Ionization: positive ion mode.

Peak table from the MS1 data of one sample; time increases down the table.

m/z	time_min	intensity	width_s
1052.652	11.60	4.4e1	7
111.522	11.60	3.4e1	15
101.073	11.60	2.3e1	4
527.243	11.61	1.0e2	11
141.968	11.61	6.7e1	4
633.213	11.61	6.2e1	4
334.253	11.61	3.8e1	3
558.177	11.61	2.7e1	6
576.219	11.61	2.0e1	3
112.969	11.61	1.1e1	3
542.325	11.62	1.1e2	9
142.996	11.62	2.1e1	5
512.239	11.62	1.4e1	3
632.199	11.63	4.8e1	5
186.963	11.63	3.6e1	5
619.241	11.63	3.1e1	3
452.242	11.64	5.8e1	6
497.322	11.64	4.4e1	4
184.991	11.64	3.8e1	6
412.219	11.64	2.6e1	8
677.409	11.64	2.0e1	3
241.197	11.64	1.9e1	5
280.240	11.65	4.7e1	3
553.267	11.65	2.1e1	4
139.995	11.66	4.8e1	4
110.020	11.67	4.7e1	4
156.981	11.67	9.9e0	4
128.955	11.68	3.5e1	26
112.519	11.68	2.0e1	6
101.507	11.68	9.1e0	6
469.235	11.70	1.1e2	6
532.351	11.70	1.1e2	5
507.275	11.70	8.8e1	9
261.224	11.70	7.7e1	3
143.968	11.70	3.3e1	9
113.017	11.71	2.5e1	8
101.072	11.72	1.1e1	2
130.969	11.73	2.4e1	4
100.013	11.74	1.9e1	2
182.981	11.75	4.3e1	4
558.173	11.75	3.0e1	8
114.072	11.75	9.8e0	5
139.991	11.77	5.4e1	7
143.967	11.77	3.9e1	7
527.236	11.78	8.1e1	8
488.263	11.78	6.0e1	10
501.296	11.78	2.1e1	2
1009.528	11.79	9.1e0	5
126.963	11.79	7.1e0	4
479.334	11.79	6.1e0	6
1067.430	11.79	5.1e0	4
469.243	11.80	1.0e2	5
507.284	11.80	9.5e1	5
489.274	11.80	4.9e1	5
629.183	11.80	7.0e0	5
528.231	11.81	3.2e1	2
130.977	11.81	2.4e1	5
491.271	11.81	4.1e0	6
529.262	11.82	8.3e1	5
112.515	11.82	1.6e1	7
496.345	11.83	1.1e2	12
635.216	11.83	4.1e1	6
117.969	11.83	1.4e1	7
209.162	11.83	1.0e1	3
184.990	11.84	4.9e1	6
523.295	11.85	3.7e1	3
497.352	11.86	3.7e1	5
619.284	11.86	6.6e1	12
113.017	11.86	2.1e1	4
597.314	11.87	9.6e1	19
110.019	11.87	4.5e1	19
143.963	11.89	4.1e1	11
580.289	11.91	4.4e1	3
128.951	11.91	3.6e1	5
545.379	11.91	2.9e1	7
100.017	11.91	1.3e1	4
533.376	11.91	5.4e1	7
111.523	11.91	4.7e1	19
125.969	11.91	1.0e1	5
139.993	11.92	6.8e1	5
577.399	11.92	2.7e1	8
172.983	11.92	9.1e0	5
112.519	11.93	2.0e1	6
528.414	11.94	9.3e1	5
601.277	11.94	2.5e1	2
141.967	11.95	7.2e1	5
111.519	11.95	3.3e1	3
416.227	11.95	8.1e0	4
151.100	11.96	1.5e1	8
496.350	11.97	1.1e2	3
441.368	11.97	6.1e1	6
380.333	11.97	5.9e1	3
113.967	11.97	5.8e1	38
542.432	11.97	4.2e1	8
165.990	11.97	2.2e1	4
402.295	11.99	9.9e1	10
423.333	11.99	8.7e1	6
349.298	11.99	4.3e1	5
182.967	12.00	4.1e1	3
560.169	12.00	7.1e0	5
471.234	12.01	3.2e1	4
437.351	12.01	1.8e1	5
371.286	12.02	6.8e1	5
619.304	12.02	5.4e1	5
672.427	12.02	1.2e1	3
184.985	12.02	4.3e1	4
243.890	12.02	2.2e1	3
130.985	12.02	1.2e1	6
471.117	12.02	1.0e1	5
115.970	12.03	3.4e1	4
1029.550	12.03	9.0e0	4
433.238	12.04	9.9e1	7
498.402	12.04	8.6e1	5
291.256	12.05	8.4e1	15
352.308	12.05	3.9e1	8
139.992	12.06	6.9e1	6
186.961	12.06	3.2e1	6
101.076	12.06	1.5e1	2
141.971	12.07	8.7e1	4
410.353	12.07	8.6e1	11
261.229	12.07	3.9e1	5
284.916	12.07	6.1e0	4
528.412	12.08	9.8e1	8
110.017	12.08	4.1e1	4
595.233	12.08	1.3e1	4
416.321	12.09	4.3e1	4
886.559	12.10	1.3e1	4
147.941	12.10	6.1e0	4
467.370	12.11	4.3e1	4
598.270	12.12	1.8e1	6
402.302	12.13	9.1e1	3
410.358	12.13	7.9e1	4
459.340	12.13	5.8e1	5
529.258	12.13	2.9e1	4
423.330	12.13	8.5e1	5
349.299	12.13	6.2e1	8
165.995	12.13	2.7e1	8
352.315	12.14	4.3e1	4
143.967	12.14	4.2e1	5
110.020	12.15	4.9e1	19
518.332	12.16	6.5e1	6
137.966	12.16	1.7e1	8
275.637	12.16	1.5e1	5
101.508	12.18	1.3e1	6
100.014	12.19	1.6e1	8
149.980	12.19	1.2e1	6
530.275	12.19	9.1e0	6
279.107	12.19	7.1e0	4
586.295	12.19	7.1e0	4
113.969	12.19	5.3e1	5
111.519	12.19	3.7e1	3
450.289	12.19	2.3e1	5
595.253	12.19	2.2e1	3
101.069	12.20	2.2e1	3
113.019	12.21	2.6e1	4
476.282	12.21	2.4e1	4
156.997	12.21	1.1e1	4
140.994	12.22	2.5e1	3
161.099	12.22	7.0e0	4
327.256	12.23	9.0e1	10
158.967	12.23	6.0e1	6
596.252	12.23	1.4e1	6
498.356	12.24	9.5e1	5
137.975	12.24	1.8e1	9
339.331	12.24	7.0e0	3
128.951	12.24	2.7e1	5
113.964	12.25	5.7e1	12
165.996	12.25	2.7e1	5
371.280	12.26	9.2e1	3
445.334	12.28	1.4e1	3
372.297	12.29	2.3e1	3
125.973	12.29	1.5e1	5
405.269	12.29	3.1e1	5
598.266	12.29	1.4e1	4
339.191	12.31	7.1e0	6
561.376	12.32	2.5e1	4
101.008	12.32	8.9e0	4
153.989	12.32	7.9e0	5
111.523	12.33	5.2e1	8
450.327	12.33	1.1e1	5
112.962	12.34	1.3e1	3
454.358	12.35	2.3e1	7
434.250	12.35	1.3e1	3
112.507	12.35	9.2e0	3
139.990	12.35	6.3e1	15
114.075	12.35	9.1e0	6
146.976	12.35	9.1e0	5
170.001	12.35	8.1e0	5
111.521	12.36	4.2e1	5
100.013	12.36	1.5e1	13
155.994	12.36	6.1e0	5
100.510	12.37	5.8e1	55
112.524	12.37	2.2e1	5
117.971	12.38	1.2e1	3
313.894	12.38	1.0e1	5
110.522	12.38	9.1e0	6
101.011	12.38	8.1e0	4
112.970	12.39	1.3e1	3
151.998	12.39	8.1e0	4
143.964	12.40	4.6e1	13
101.072	12.40	1.4e1	5
155.964	12.40	5.1e0	4
167.983	12.40	5.1e0	5
261.232	12.41	2.2e1	7
125.985	12.41	1.1e1	4
101.502	12.41	8.7e0	5
579.300	12.42	7.1e1	6
113.017	12.42	2.9e1	10
130.968	12.43	2.2e1	9
149.955	12.43	1.2e1	5
111.524	12.44	4.1e1	4
165.992	12.44	3.7e1	11
128.954	12.44	3.1e1	6
114.079	12.44	9.4e0	4
111.980	12.44	9.1e0	4
115.969	12.45	3.9e1	23
459.336	12.45	1.4e1	4
184.991	12.46	6.2e1	20
137.982	12.46	1.5e1	2
223.992	12.46	3.3e1	7
143.968	12.47	4.9e1	5
140.957	12.48	2.7e1	3
125.969	12.48	1.6e1	8
113.968	12.49	5.1e1	6
186.984	12.49	4.3e1	4
101.508	12.49	8.0e0	3
480.319	12.50	6.6e1	9
580.307	12.50	2.4e1	4
117.965	12.50	1.5e1	5
113.019	12.52	2.8e1	5
154.987	12.53	3.5e1	3
112.520	12.53	2.9e1	11
114.077	12.53	9.1e0	5
900.508	12.53	8.1e0	6
525.268	12.53	5.1e0	4
141.003	12.54	2.9e1	3
113.967	12.55	5.0e1	4
128.959	12.55	2.7e1	5
108.964	12.55	1.9e1	3
137.971	12.55	1.9e1	2
556.446	12.56	4.2e1	4
313.906	12.56	1.3e1	5
109.964	12.56	5.1e0	5
480.315	12.57	5.7e1	4
340.364	12.57	4.1e1	5
111.979	12.57	1.0e1	4
186.972	12.57	4.6e1	6
225.001	12.57	1.0e1	6
518.362	12.58	2.1e1	9
183.967	12.58	9.6e0	3
468.393	12.59	5.7e1	2
112.957	12.59	8.8e0	8
108.022	12.59	7.1e0	6
113.015	12.60	3.3e1	5
100.012	12.60	1.9e1	5
451.365	12.61	2.0e1	5
140.951	12.61	1.8e1	5
579.298	12.62	5.4e1	4
128.954	12.62	2.4e1	3
144.985	12.62	1.2e1	6
530.241	12.62	7.5e0	4
544.336	12.62	1.8e1	3
243.901	12.62	1.6e1	4
101.506	12.62	1.0e1	6
115.969	12.63	3.6e1	5
138.968	12.63	1.9e1	4
130.972	12.63	1.5e1	5
169.990	12.63	8.1e0	5
182.973	12.64	6.4e1	11
512.419	12.64	5.9e1	9
143.966	12.64	5.7e1	10
149.028	12.64	2.6e1	4
336.260	12.64	2.1e1	6
114.017	12.64	7.7e0	8
102.033	12.64	6.1e0	8
335.265	12.66	7.9e1	10
229.143	12.66	5.1e0	4
473.348	12.67	1.1e2	15
100.510	12.67	6.1e1	22
158.969	12.67	5.9e1	16
125.985	12.67	1.0e1	4
102.506	12.67	8.1e0	3
110.520	12.68	7.1e0	4
563.168	12.68	8.1e0	4
126.973	12.69	2.1e1	4
137.973	12.69	2.1e1	10
605.418	12.69	1.6e1	5
703.424	12.69	1.0e1	7
110.951	12.69	4.1e0	5
622.372	12.70	2.0e1	4
529.260	12.70	1.9e1	4
142.985	12.70	1.8e1	11
109.978	12.70	6.9e0	3
101.069	12.71	2.2e1	14
239.888	12.71	6.1e0	3
113.963	12.72	4.2e1	5
417.250	12.72	7.1e0	5
102.502	12.72	4.1e0	7
468.402	12.73	6.2e1	4
111.522	12.73	5.5e1	17
140.993	12.73	3.6e1	4
433.247	12.73	1.8e1	4
117.961	12.73	1.6e1	12
184.992	12.74	6.3e1	13
335.272	12.75	6.5e1	5
407.352	12.75	4.3e1	6
112.520	12.75	3.5e1	16
113.968	12.76	4.7e1	6
100.018	12.76	1.4e1	5
112.966	12.76	4.1e0	5
161.976	12.77	9.1e0	4
167.032	12.77	3.2e0	5
141.964	12.78	7.2e1	6
110.522	12.78	9.1e0	4
113.018	12.79	3.0e1	4
622.376	12.79	1.4e1	5
578.559	12.79	7.1e0	8
108.017	12.79	6.1e0	4
224.983	12.79	6.1e0	5
113.967	12.79	4.0e1	11
101.511	12.80	1.4e1	4
256.925	12.80	1.0e1	6
576.575	12.80	4.1e0	3
548.502	12.81	5.1e0	4
110.023	12.82	3.5e1	4
179.010	12.82	1.2e1	5
173.009	12.82	6.1e0	8
342.275	12.84	6.1e0	4
335.264	12.84	4.6e1	3
111.980	12.84	9.2e0	4
456.221	12.84	4.1e0	4
424.365	12.85	4.5e1	6
471.256	12.85	1.0e1	3
766.578	12.86	4.1e0	5
139.994	12.87	8.9e1	31
100.512	12.87	5.7e1	3
459.280	12.87	5.1e0	4
327.275	12.88	4.1e0	3
101.074	12.90	2.1e1	4
196.002	12.90	1.6e1	4
282.915	12.90	5.1e0	4
184.989	12.90	5.8e1	6
110.019	12.90	4.4e1	16
663.449	12.90	1.0e1	5
313.262	12.90	7.1e0	6
161.972	12.90	4.1e0	4
451.362	12.91	1.9e1	4
128.960	12.92	2.0e1	4
147.950	12.92	8.1e0	3
141.992	12.94	3.6e1	4
100.012	12.95	1.9e1	8
143.968	12.95	5.6e1	4
512.399	12.95	2.2e1	4
184.994	12.96	8.0e1	9
115.973	12.96	3.5e1	6
125.966	12.96	1.4e1	3
108.968	12.96	1.1e1	3
142.997	12.97	2.1e1	4
108.958	12.97	1.2e1	6
342.270	12.98	1.6e1	5
855.507	12.98	1.2e1	4
711.472	12.99	5.7e1	2
111.522	12.99	5.7e1	21
110.022	12.99	4.5e1	17
532.407	12.99	3.3e1	4
196.008	13.00	1.4e1	5
341.275	13.01	7.0e1	4
139.993	13.01	9.7e1	34
550.423	13.01	2.9e1	3
154.976	13.02	5.9e1	8
165.989	13.02	3.6e1	3
245.886	13.02	1.2e1	4
273.083	13.02	8.1e0	4
108.019	13.04	1.1e1	5
158.968	13.05	4.4e1	4
512.403	13.05	1.5e1	4
461.725	13.05	1.3e1	5
336.257	13.05	9.1e0	4
711.480	13.06	8.6e1	5
873.536	13.06	7.4e1	4
113.020	13.06	3.1e1	15
465.731	13.06	3.0e1	5
466.231	13.06	4.8e1	5
742.495	13.06	2.9e1	6
271.182	13.06	1.3e1	3
464.722	13.06	1.2e1	6
110.516	13.06	6.1e0	6
549.420	13.07	7.3e1	11
747.471	13.07	3.2e1	4
284.912	13.07	1.8e1	3
125.970	13.07	1.3e1	4
489.284	13.07	1.0e1	3
187.008	13.07	9.9e0	4
890.572	13.08	6.7e1	6
150.002	13.08	1.2e1	5
898.558	13.08	7.1e0	4
141.974	13.09	8.0e1	4
465.228	13.09	5.7e1	6
812.465	13.09	2.0e1	5
153.998	13.09	4.9e0	4
